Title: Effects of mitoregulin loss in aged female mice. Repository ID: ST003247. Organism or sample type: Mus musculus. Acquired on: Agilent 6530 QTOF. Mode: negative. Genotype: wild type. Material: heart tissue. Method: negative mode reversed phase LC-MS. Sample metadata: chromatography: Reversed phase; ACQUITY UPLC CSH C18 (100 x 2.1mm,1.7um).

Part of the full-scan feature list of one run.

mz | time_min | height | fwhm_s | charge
736.5 | 8.10 | 1.4e3 | 6 | 1
801.6 | 8.10 | 1.2e3 | 7 | -
766.5 | 8.13 | 6.8e5 | 6 | 1
1534.1 | 8.13 | 1.5e4 | 5 | 1
691.3 | 8.13 | 1.1e4 | 9 | 1
762.5 | 8.13 | 3.1e3 | 11 | 1
834.5 | 8.13 | 1.3e3 | 9 | 1
1560.1 | 8.14 | 2.5e3 | 6 | 1
792.6 | 8.15 | 4.9e4 | 6 | 1
1021.6 | 8.15 | 7.6e2 | 6 | 1
864.6 | 8.16 | 2.5e3 | 8 | 1
581.5 | 8.19 | 7.9e4 | 6 | 1
906.6 | 8.19 | 2.6e3 | 6 | 1
1602.1 | 8.19 | 7.9e2 | 6 | 1
788.6 | 8.20 | 4.9e3 | 7 | -
880.6 | 8.21 | 4.0e4 | 6 | 1
1303.1 | 8.21 | 1.8e3 | 4 | 1
598.5 | 8.22 | 2.2e4 | 5 | 1
571.5 | 8.22 | 7.0e3 | 4 | 1
818.6 | 8.22 | 2.9e3 | 10 | 1
573.5 | 8.22 | 2.4e3 | 4 | 1
649.5 | 8.22 | 1.9e3 | 4 | 1
689.5 | 8.22 | 1.3e3 | 4 | -
663.4 | 8.23 | 1.2e5 | 5 | 1
126.9 | 8.23 | 6.6e3 | 6 | -
1279.1 | 8.23 | 9.7e2 | 4 | 1
856.6 | 8.25 | 1.4e4 | 8 | 1
1311.1 | 8.25 | 3.6e3 | 4 | 1
764.6 | 8.25 | 2.3e3 | 9 | 1
815.6 | 8.26 | 1.7e3 | 10 | 1
838.6 | 8.26 | 1.3e3 | 8 | 1
1610.1 | 8.26 | 8.7e2 | 6 | 1
1542.1 | 8.26 | 7.2e2 | 7 | 1
1213.6 | 8.26 | 5.5e2 | 4 | 1
742.5 | 8.27 | 6.3e4 | 6 | 1
1518.1 | 8.28 | 2.6e3 | 4 | 1
902.5 | 8.28 | 8.4e2 | 5 | 1
1235.8 | 8.28 | 7.0e2 | 6 | 1
1566.1 | 8.28 | 6.7e2 | 8 | 1
774.5 | 8.29 | 6.4e5 | 6 | 1
1550.1 | 8.29 | 1.2e4 | 5 | 1
750.5 | 8.29 | 8.9e3 | 6 | 1
780.6 | 8.29 | 2.9e3 | 6 | 1
842.5 | 8.29 | 1.2e3 | 9 | 1
800.6 | 8.30 | 5.2e3 | 6 | 1
1580.1 | 8.30 | 8.1e2 | 6 | 1
804.6 | 8.32 | 1.7e4 | 6 | 1
868.6 | 8.32 | 3.1e3 | 6 | 1
894.6 | 8.34 | 6.6e2 | 7 | -
678.4 | 8.36 | 1.1e3 | 6 | 1
596.5 | 8.38 | 1.7e3 | 6 | 1
710.5 | 8.39 | 8.3e2 | 7 | 1
628.6 | 8.40 | 7.2e2 | 7 | 1
840.6 | 8.41 | 9.5e2 | 6 | 1
674.5 | 8.41 | 8.9e2 | 6 | 1
866.6 | 8.41 | 6.0e2 | 7 | 1
814.6 | 8.41 | 5.6e2 | 13 | -
844.6 | 8.44 | 1.5e3 | 8 | 1
860.5 | 8.45 | 5.5e2 | 6 | 1
792.6 | 8.46 | 9.0e4 | 6 | 1
768.6 | 8.48 | 6.9e3 | 7 | 1
882.6 | 8.49 | 1.0e4 | 6 | 1
906.6 | 8.49 | 4.2e3 | 6 | 1
700.5 | 8.51 | 6.6e3 | 7 | 1
622.5 | 8.51 | 8.8e2 | 6 | 1
750.5 | 8.54 | 7.6e4 | 6 | 1
803.6 | 8.55 | 8.2e4 | 6 | 1
780.6 | 8.55 | 4.0e3 | 6 | 1
301.2 | 8.57 | 8.5e4 | 7 | 1
776.6 | 8.57 | 4.3e4 | 6 | 1
347.2 | 8.57 | 2.4e4 | 7 | 1
806.6 | 8.58 | 4.1e4 | 6 | 1
765.4 | 8.61 | 5.9e2 | 9 | -
894.6 | 8.62 | 5.9e2 | 7 | -
790.5 | 8.64 | 1.1e4 | 36 | 1
766.5 | 8.64 | 2.6e3 | 33 | -
832.6 | 8.66 | 1.9e5 | 8 | 1
1620.2 | 8.66 | 1.2e3 | 6 | 1
900.6 | 8.66 | 8.2e2 | 11 | 1
855.7 | 8.67 | 1.3e4 | 7 | 1
753.6 | 8.67 | 1.5e3 | 7 | 1
595.5 | 8.67 | 5.6e2 | 8 | -
726.5 | 8.68 | 1.8e4 | 6 | 1
779.6 | 8.68 | 1.8e3 | 7 | -
756.6 | 8.68 | 5.9e2 | 6 | -
829.6 | 8.70 | 1.9e4 | 8 | 1
788.6 | 8.71 | 4.4e3 | 7 | 1
794.6 | 8.72 | 1.2e4 | 6 | 1
1005.6 | 8.72 | 1.1e3 | 6 | 1
818.6 | 8.74 | 4.7e3 | 6 | 1
858.6 | 8.79 | 6.3e3 | 8 | 1
610.5 | 8.84 | 3.4e4 | 6 | 1
600.5 | 8.84 | 2.6e3 | 6 | 1
602.5 | 8.84 | 9.6e2 | 7 | 1
692.4 | 8.85 | 1.2e4 | 7 | 1
627.5 | 8.85 | 2.9e3 | 7 | 1
678.5 | 8.85 | 7.4e2 | 8 | 1
800.6 | 8.90 | 9.1e2 | 6 | 1
744.6 | 8.92 | 2.2e4 | 6 | 1
636.6 | 8.97 | 1.6e4 | 6 | 1
718.5 | 8.97 | 1.2e4 | 6 | 1
653.5 | 8.97 | 2.8e3 | 6 | 1
794.6 | 8.97 | 1.6e3 | 8 | -
764.5 | 8.97 | 7.3e2 | 34 | 1
704.5 | 8.98 | 6.3e2 | 7 | 1
817.6 | 9.00 | 1.8e4 | 6 | 1
875.7 | 9.00 | 1.0e3 | 5 | 1
770.6 | 9.03 | 1.8e3 | 9 | 1
825.6 | 9.03 | 5.7e2 | 6 | -
846.6 | 9.06 | 1.5e3 | 9 | 1
828.6 | 9.11 | 1.5e3 | 8 | -
688.6 | 9.11 | 8.9e2 | 9 | 1
802.6 | 9.13 | 4.9e4 | 6 | 1
126.9 | 9.13 | 2.7e3 | 16 | -
609.6 | 9.15 | 3.4e5 | 6 | 1
691.5 | 9.15 | 6.6e4 | 8 | 1
626.5 | 9.15 | 8.5e3 | 8 | 1
843.7 | 9.15 | 6.7e3 | 9 | 1
599.5 | 9.15 | 4.9e3 | 8 | 1
778.6 | 9.15 | 4.8e3 | 8 | 1
601.5 | 9.15 | 2.0e3 | 8 | 1
870.6 | 9.15 | 5.8e2 | 8 | 1
677.5 | 9.16 | 1.5e3 | 9 | 1
702.5 | 9.28 | 1.3e3 | 6 | 1
624.6 | 9.29 | 3.1e3 | 7 | 1
706.5 | 9.30 | 3.3e3 | 6 | 1
641.5 | 9.30 | 6.3e2 | 6 | 1
738.5 | 9.31 | 1.3e3 | 5 | 1
858.7 | 9.32 | 2.8e3 | 3 | -
656.6 | 9.34 | 9.2e2 | 7 | 1
728.6 | 9.37 | 3.1e3 | 7 | 1
925.7 | 9.38 | 7.5e2 | 7 | 1
857.7 | 9.39 | 7.2e4 | 6 | 1
778.6 | 9.39 | 1.5e4 | 6 | 1
805.6 | 9.41 | 2.0e3 | 16 | -
676.6 | 9.41 | 5.5e2 | 7 | -
650.6 | 9.42 | 5.5e3 | 6 | 1
1644.3 | 9.42 | 7.2e2 | 6 | 1
831.7 | 9.43 | 1.4e5 | 7 | 1
732.5 | 9.43 | 1.2e3 | 9 | -
899.6 | 9.44 | 1.2e3 | 9 | 1
1618.3 | 9.44 | 7.1e2 | 6 | 1
860.6 | 9.47 | 2.8e3 | 11 | 1
585.3 | 9.54 | 3.2e3 | 9 | 1
781.6 | 9.54 | 7.9e2 | 6 | -
754.6 | 9.55 | 2.1e3 | 7 | 1
691.5 | 9.63 | 8.0e2 | 14 | 1
854.7 | 9.71 | 1.2e3 | 5 | 1
638.6 | 9.73 | 4.1e4 | 6 | 1
628.5 | 9.73 | 3.6e3 | 7 | 1
720.5 | 9.74 | 3.0e4 | 7 | 1
655.6 | 9.74 | 3.8e3 | 8 | 1
630.5 | 9.74 | 1.3e3 | 7 | 1
706.6 | 9.74 | 1.1e3 | 7 | -
834.7 | 9.74 | 6.2e2 | 8 | -
828.7 | 9.76 | 2.5e3 | 6 | 1
910.6 | 9.76 | 7.2e2 | 5 | 1
772.5 | 9.80 | 7.5e3 | 5 | 1
707.6 | 9.80 | 1.3e3 | 7 | -
680.6 | 9.81 | 1.2e3 | 7 | -
871.7 | 9.81 | 7.1e2 | 8 | 1
527.4 | 9.82 | 5.2e4 | 6 | 1
690.6 | 9.83 | 1.7e4 | 6 | 1
708.6 | 9.83 | 8.1e2 | 9 | -
664.6 | 9.86 | 4.9e4 | 6 | 1
845.7 | 9.86 | 3.7e4 | 7 | 1
681.6 | 9.86 | 2.5e3 | 10 | 1
732.6 | 9.87 | 7.2e2 | 9 | 1
746.5 | 9.88 | 1.1e4 | 11 | 1
913.7 | 9.88 | 8.7e2 | 9 | 1
861.4 | 9.90 | 6.9e2 | 9 | 1
705.6 | 10.01 | 9.2e2 | 9 | -
654.6 | 10.02 | 3.7e3 | 9 | 1
627.6 | 10.02 | 2.5e3 | 6 | 1
629.6 | 10.02 | 1.0e3 | 7 | 1
637.6 | 10.03 | 6.6e4 | 6 | 1
719.5 | 10.03 | 4.5e4 | 7 | 1
710.6 | 10.08 | 7.5e2 | 6 | 1
793.5 | 10.11 | 6.6e2 | 11 | -
730.6 | 10.12 | 6.1e2 | 7 | 1
734.5 | 10.15 | 1.1e4 | 6 | 1
652.6 | 10.15 | 8.5e3 | 6 | 1
669.6 | 10.15 | 1.5e3 | 7 | -
642.6 | 10.15 | 1.0e3 | 6 | 1
842.7 | 10.16 | 1.2e3 | 7 | 1
766.5 | 10.18 | 2.3e3 | 11 | 1
684.6 | 10.18 | 1.2e3 | 11 | 1
704.6 | 10.24 | 7.8e2 | 6 | 1
859.7 | 10.27 | 5.2e4 | 7 | 1
678.6 | 10.27 | 2.7e4 | 6 | 1
670.6 | 10.27 | 8.5e2 | 8 | 1
695.6 | 10.28 | 2.0e3 | 13 | 1
668.6 | 10.28 | 1.7e3 | 7 | -
927.7 | 10.28 | 1.0e3 | 9 | 1
746.6 | 10.29 | 7.0e2 | 9 | 1
760.5 | 10.38 | 1.3e4 | 11 | 1
749.6 | 10.38 | 2.3e3 | 4 | 1
888.7 | 10.38 | 8.4e2 | 4 | -
856.6 | 10.38 | 6.1e2 | 10 | -
793.6 | 10.38 | 6.0e2 | 14 | -
